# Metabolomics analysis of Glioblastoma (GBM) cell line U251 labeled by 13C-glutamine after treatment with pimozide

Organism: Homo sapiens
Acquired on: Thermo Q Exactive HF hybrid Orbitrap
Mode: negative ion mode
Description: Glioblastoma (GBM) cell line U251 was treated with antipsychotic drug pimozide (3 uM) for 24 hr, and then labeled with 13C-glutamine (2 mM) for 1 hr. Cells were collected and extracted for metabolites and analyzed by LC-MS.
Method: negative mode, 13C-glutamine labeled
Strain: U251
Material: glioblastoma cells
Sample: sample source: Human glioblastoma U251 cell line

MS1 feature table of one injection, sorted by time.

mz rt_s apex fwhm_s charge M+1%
236.978 447 1.6e5 3 - -
258.960 448 2.0e5 2 - -
69.009 448 1.7e5 1 - -
60.016 449 1.5e5 8 - -
275.088 450 1.9e5 3 - -
96.969 451 1.1e6 3 - -
78.959 451 9.5e5 3 - -
367.985 451 6.7e5 3 1 9
192.018 451 6.4e5 3 - -
382.000 451 2.3e5 3 - -
314.013 451 2.3e5 3 1 9
443.046 451 1.8e5 2 - -
421.064 451 1.8e5 2 - -
247.984 451 5.9e5 3 - -
315.972 451 5.0e5 3 - -
383.959 451 2.6e5 3 - -
120.981 451 1.9e5 3 - -
435.972 451 1.7e5 3 - -
278.015 451 3.3e5 3 - -
322.044 451 1.3e5 4 - -
324.529 452 1.5e5 3 2 25
229.012 452 1.4e5 4 - -
69.009 453 1.8e5 5 - -
188.972 455 1.9e5 25 - -
333.155 455 1.4e5 18 1 12
259.022 457 5.6e5 4 1 8
327.009 457 1.4e5 4 - -
256.944 458 2.5e5 3 - -
167.018 458 3.5e5 5 - -
207.050 458 1.8e5 6 - -
304.525 458 1.4e5 3 - -
188.957 458 8.9e5 3 1 4
333.059 458 6.9e5 3 1 8
696.044 458 3.6e5 4 1 22
193.017 458 3.6e5 17 - -
234.962 458 2.6e5 3 - -
644.030 458 2.4e5 3 - -
189.039 458 2.2e5 6 - -
149.008 458 1.3e6 5 - -
224.989 458 1.6e5 12 1 9
214.999 459 2.4e5 27 - -
174.955 459 2.4e5 23 - -
240.945 460 1.6e5 24 - -
218.963 461 5.5e5 15 - -
173.957 461 2.0e5 14 - -
297.106 461 3.6e5 3 1 12
154.947 461 3.5e5 11 - -
131.046 461 2.2e5 3 - -
322.913 461 2.7e5 2 - -
169.014 462 1.7e5 5 - -
145.050 462 1.5e5 6 - -
131.035 462 5.8e5 1 - -
208.934 462 4.9e5 1 - -
117.019 462 3.7e5 1 - -
116.928 462 2.3e5 1 - -
210.931 462 2.0e5 1 - -
194.906 462 2.0e5 1 - -
72.993 462 1.6e5 8 - -
68.996 462 1.4e5 3 - -
254.926 462 1.0e6 2 - -
134.865 462 9.8e5 1 - -
61.988 462 8.3e5 2 - -
203.067 462 7.2e5 1 1 7
147.030 462 4.2e5 1 - -
270.900 462 3.8e5 2 - -
136.863 462 3.4e5 1 - -
121.029 462 2.5e5 1 - -
268.942 462 2.3e5 2 - -
338.888 462 1.8e5 3 - -
300.931 462 1.7e5 2 - -
103.004 462 1.3e5 1 - -
246.960 462 8.5e5 3 1 2
115.004 462 6.0e5 1 - -
129.019 462 2.8e5 1 - -
374.885 462 1.6e5 2 - -
111.009 462 1.2e6 1 1 3
173.009 462 3.2e5 1 - -
248.918 462 3.0e5 2 - -
262.934 462 1.6e5 3 - -
352.903 462 4.3e5 2 - -
94.995 462 2.7e5 1 - -
214.036 462 2.0e5 1 - -
186.939 462 1.9e5 2 - -
244.952 462 1.7e5 1 - -
306.897 462 2.8e5 2 - -
464.098 462 2.7e5 2 - -
368.877 462 2.1e5 2 - -
478.828 462 2.1e5 2 - -
196.976 462 2.0e5 1 - -
359.001 462 1.4e5 1 - -
334.957 463 5.9e5 1 - -
366.918 463 1.6e5 2 - -
154.928 463 1.5e5 2 - -
592.777 463 1.4e5 2 - -
374.843 463 1.3e5 1 - -
324.919 463 1.3e5 1 - -
298.931 463 5.7e5 3 - -
266.905 463 3.5e5 6 - -
238.910 463 2.7e5 3 - -
322.871 463 1.3e5 2 - -
